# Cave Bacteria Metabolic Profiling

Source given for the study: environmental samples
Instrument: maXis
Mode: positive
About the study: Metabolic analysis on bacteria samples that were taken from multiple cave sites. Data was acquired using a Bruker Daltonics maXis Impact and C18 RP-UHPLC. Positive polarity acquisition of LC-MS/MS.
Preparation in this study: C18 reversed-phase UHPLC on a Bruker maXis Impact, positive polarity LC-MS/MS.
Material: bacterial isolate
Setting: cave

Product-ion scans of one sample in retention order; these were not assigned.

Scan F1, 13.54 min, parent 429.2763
116.0529 (77) 130.1532 (108) 163.0777 (102) 172.2109 (90) 200.2334 (336) 201.2445 (90) 301.0872 (77) 371.2427 (83) 382.8097 (100) 383.9930 (92) 384.2812 (98) 420.3872 (81) 427.3195 (106) 429.2785 (999)

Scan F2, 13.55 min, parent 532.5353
130.1600 (38) 186.2222 (30) 200.2349 (143) 256.2949 (32) 270.3131 (999) 271.3151 (290) 272.3188 (44) 298.3433 (33) 337.1754 (37) 436.2992 (21)

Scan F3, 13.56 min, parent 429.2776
114.1294 (93) 176.9118 (70) 200.2333 (187) 201.2330 (68) 214.0844 (80) 228.2573 (78) 229.0688 (95) 317.0029 (102) 325.3134 (71) 361.1401 (104) 375.4368 (99) 383.2845 (88) 427.2414 (99) 429.2776 (999)

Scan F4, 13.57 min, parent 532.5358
95.0823 (21) 130.1577 (35) 186.2245 (35) 199.0192 (23) 200.2347 (243) 201.2393 (39) 239.0060 (20) 256.2961 (59) 257.2992 (23) 270.2664 (20) 270.3129 (999) 271.3163 (183) 272.3249 (39)

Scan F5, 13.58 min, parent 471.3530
65.9360 (28) 116.0529 (43) 116.1472 (40) 128.1405 (36) 129.1483 (37) 150.1353 (34) 152.9911 (33) 172.2057 (47) 200.2342 (999) 201.2323 (55) 270.3208 (112) 296.2469 (30) 425.3330 (33) 457.5356 (33)

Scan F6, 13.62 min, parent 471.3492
63.8846 (42) 116.1535 (56) 130.1653 (57) 144.1768 (47) 152.0705 (47) 185.0269 (42) 199.8483 (49) 200.2351 (999) 201.2381 (64) 242.2869 (42) 270.2599 (49) 408.2333 (44) 427.3035 (60) 462.6947 (57)

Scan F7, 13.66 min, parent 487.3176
109.1063 (53) 144.1740 (225) 172.2067 (48) 185.8579 (57) 200.2350 (999) 201.2377 (335) 223.1270 (48) 228.2672 (109) 256.2861 (73) 270.3132 (117) 271.3209 (56) 298.3410 (72) 485.3401 (55) 487.3206 (496)

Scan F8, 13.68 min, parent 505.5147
116.1396 (38) 130.1591 (34) 187.2371 (23) 200.2363 (167) 201.2404 (46) 214.2036 (26) 228.2630 (55) 242.2820 (114) 243.2825 (67) 270.3124 (999) 271.3165 (297) 272.3193 (32) 314.7842 (24) 503.3129 (103)

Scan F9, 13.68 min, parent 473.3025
92.0570 (22) 129.1449 (28) 130.1589 (29) 131.1620 (20) 200.2361 (999) 201.2390 (130) 242.2851 (36) 270.3096 (24) 271.3208 (28) 473.3009 (187)

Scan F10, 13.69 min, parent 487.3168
68.9031 (41) 116.1468 (40) 196.9086 (40) 200.2349 (999) 201.2398 (195) 210.0463 (44) 228.2632 (66) 233.1786 (53) 256.2979 (107) 270.3105 (258) 271.3175 (64) 337.1207 (40) 347.2394 (57) 487.3192 (788)

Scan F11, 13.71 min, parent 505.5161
154.0847 (20) 163.1437 (22) 181.0549 (21) 186.2219 (26) 200.2355 (191) 228.2643 (37) 242.2823 (145) 243.2861 (53) 244.2295 (21) 270.2189 (29) 270.3122 (999) 271.3157 (276) 301.6772 (20) 503.3159 (103)

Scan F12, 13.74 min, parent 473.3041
116.1444 (24) 130.1583 (50) 200.2357 (999) 201.2381 (245) 242.2789 (22) 270.3093 (39) 271.3174 (23) 473.3036 (244)

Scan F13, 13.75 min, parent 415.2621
116.1407 (72) 130.1582 (91) 139.1007 (88) 144.1369 (68) 144.1768 (138) 155.0311 (71) 198.2301 (71) 199.8483 (72) 200.2348 (999) 201.2368 (206) 227.2883 (77) 367.0265 (67) 413.2852 (88) 415.2624 (351)

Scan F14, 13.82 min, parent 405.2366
130.1571 (999) 131.1658 (97) 132.1199 (88) 133.1501 (101) 144.1791 (86) 145.1783 (135) 158.1878 (88) 172.2083 (99) 186.2267 (84) 200.2362 (429) 201.2430 (93) 242.2776 (81) 270.3122 (216) 403.2365 (83)

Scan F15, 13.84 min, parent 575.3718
117.1389 (61) 121.0172 (73) 200.2385 (392) 201.2378 (85) 228.2643 (347) 229.1080 (75) 243.2879 (85) 270.3113 (999) 271.3130 (291) 272.7360 (65) 298.3440 (93) 441.3292 (65) 538.2551 (83) 575.3694 (756)

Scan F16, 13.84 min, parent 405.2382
123.8301 (67) 128.1393 (67) 130.1577 (999) 144.1772 (175) 172.2005 (76) 187.2181 (86) 198.2133 (77) 200.2337 (474) 201.2359 (75) 214.2472 (80) 242.2739 (71) 303.2155 (70) 359.1521 (75) 360.3284 (66)

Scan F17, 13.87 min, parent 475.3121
116.1439 (28) 128.1447 (24) 130.1580 (35) 131.1597 (20) 186.2151 (25) 200.0169 (20) 200.2358 (999) 201.2381 (182) 242.2829 (45) 270.3125 (28) 473.2992 (116)

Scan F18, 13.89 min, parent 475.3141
116.1419 (39) 130.1568 (33) 131.1589 (23) 200.2361 (999) 201.2386 (157) 202.2386 (21) 242.2790 (53) 243.2920 (21) 270.3125 (43) 473.3027 (128)

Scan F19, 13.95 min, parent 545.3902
200.2359 (999) 201.2388 (197) 270.3122 (128) 271.3174 (43)

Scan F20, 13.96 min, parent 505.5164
186.2194 (27) 200.2352 (114) 270.3131 (999) 271.3156 (155)

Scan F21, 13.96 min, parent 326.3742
116.9798 (59) 124.9097 (62) 130.1532 (57) 159.9905 (61) 186.2267 (62) 197.1234 (71) 200.2359 (127) 208.1235 (66) 214.2495 (359) 215.2534 (127) 215.8845 (84) 230.2014 (62) 270.3142 (61) 326.3730 (999)
